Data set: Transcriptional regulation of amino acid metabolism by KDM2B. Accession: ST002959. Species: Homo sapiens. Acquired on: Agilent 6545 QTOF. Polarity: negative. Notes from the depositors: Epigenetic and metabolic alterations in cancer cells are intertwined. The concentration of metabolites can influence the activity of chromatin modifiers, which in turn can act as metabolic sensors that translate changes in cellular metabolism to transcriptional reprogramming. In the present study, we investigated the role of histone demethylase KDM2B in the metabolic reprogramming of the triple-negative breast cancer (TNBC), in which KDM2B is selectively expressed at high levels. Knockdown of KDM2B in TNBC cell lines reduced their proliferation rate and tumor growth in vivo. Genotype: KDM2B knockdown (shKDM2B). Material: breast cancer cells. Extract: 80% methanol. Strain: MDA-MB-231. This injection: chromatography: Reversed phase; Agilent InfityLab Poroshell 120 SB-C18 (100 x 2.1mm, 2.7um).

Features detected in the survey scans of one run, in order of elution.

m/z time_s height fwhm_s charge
216.0356 91 5.2e4 6 -
238.0848 91 5.1e4 4 -
346.8174 91 5.0e4 4 -
302.8564 91 4.7e4 8 -
184.0581 91 4.6e4 3 -
374.9063 91 4.4e4 8 -
359.1681 91 4.2e4 3 -
242.0778 91 4.1e4 4 -
172.8287 91 4.1e4 4 -
446.7178 91 4.1e4 4 -
290.8551 91 4.0e4 6 -
725.8254 91 3.8e4 12 -
312.0949 91 3.8e4 16 -
166.9952 92 3.5e5 4 -
217.0292 92 3.2e5 6 -
162.8380 92 2.8e5 8 -
282.9138 92 1.5e5 5 -
117.0179 92 1.5e5 8 -
235.0393 92 1.3e5 3 -
194.0579 92 1.3e5 4 -
288.8589 92 1.3e5 9 -
306.9187 92 1.2e5 8 -
199.0370 92 1.2e5 4 -
298.8875 92 1.1e5 8 -
284.9101 92 1.1e5 4 -
320.0921 92 1.0e5 4 -
119.9455 92 9.3e4 8 -
244.8974 92 7.6e4 5 -
460.9538 92 7.5e4 10 -
314.8351 92 6.6e4 11 -
188.8965 92 6.0e4 4 -
344.9139 92 5.4e4 4 -
266.9055 92 4.8e4 14 -
254.9260 92 4.7e4 8 -
252.0172 92 4.6e4 4 -
342.8689 92 4.4e4 4 -
289.0581 92 4.0e4 3 -
432.8654 92 3.8e4 4 -
528.1379 92 3.8e4 3 -
312.8848 92 3.4e4 7 -
264.9731 93 2.0e5 4 -
281.0545 93 8.8e4 4 -
213.0012 93 7.2e4 4 -
497.1028 93 6.8e4 4 -
340.8715 93 6.8e4 4 -
503.9594 93 5.0e4 16 -
668.0161 93 4.3e4 4 -
384.9346 93 4.1e4 8 -
308.9162 93 3.8e4 6 -
243.0618 93 2.6e5 4 -
579.8885 93 9.1e4 4 -
514.0587 93 8.7e4 3 -
610.0570 93 8.5e4 5 -
228.0637 93 7.6e4 18 -
188.0920 93 7.3e4 3 -
536.0418 93 6.2e4 4 -
644.9893 93 5.8e4 9 -
583.9309 93 5.6e4 4 -
525.9712 93 5.3e4 4 -
646.0354 93 5.2e4 5 -
897.0141 93 4.8e4 4 -
299.0375 93 4.8e4 4 -
100.0072 93 4.1e4 10 -
186.9286 93 3.5e4 8 -
292.9424 93 3.5e4 4 -
472.0009 94 2.4e5 5 1
693.1196 94 2.3e5 4 -
519.9316 94 1.8e5 4 -
521.9281 94 1.7e5 3 -
715.0996 94 1.6e5 4 1
382.0320 94 1.4e5 5 -
98.9544 94 1.4e5 13 -
577.8903 94 8.6e4 4 -
492.0774 94 8.2e4 4 -
581.9336 94 7.4e4 3 -
430.0176 94 4.6e4 3 -
531.9586 94 4.2e4 4 -
639.8909 94 3.8e4 3 -
466.0154 95 2.9e5 5 1
116.9270 95 1.1e5 4 -
539.9903 95 6.8e4 4 -
683.1504 95 6.3e4 4 -
434.0650 95 5.6e4 6 -
875.0352 95 5.5e4 4 -
142.9950 95 2.8e5 11 -
198.9172 95 2.6e5 11 -
180.9721 95 2.2e5 7 -
170.9433 95 2.0e5 10 -
424.9775 95 1.8e5 20 -
176.0362 95 1.5e5 10 -
173.0055 95 1.2e5 4 -
245.0306 95 1.1e5 4 -
232.9438 95 1.1e5 8 -
394.0454 95 1.0e5 4 -
567.9150 95 9.8e4 8 -
137.0343 95 8.5e4 3 -
358.0330 95 7.5e4 4 -
853.0522 95 5.6e4 4 -
170.0227 95 4.7e4 3 -
594.8755 95 4.6e4 3 -
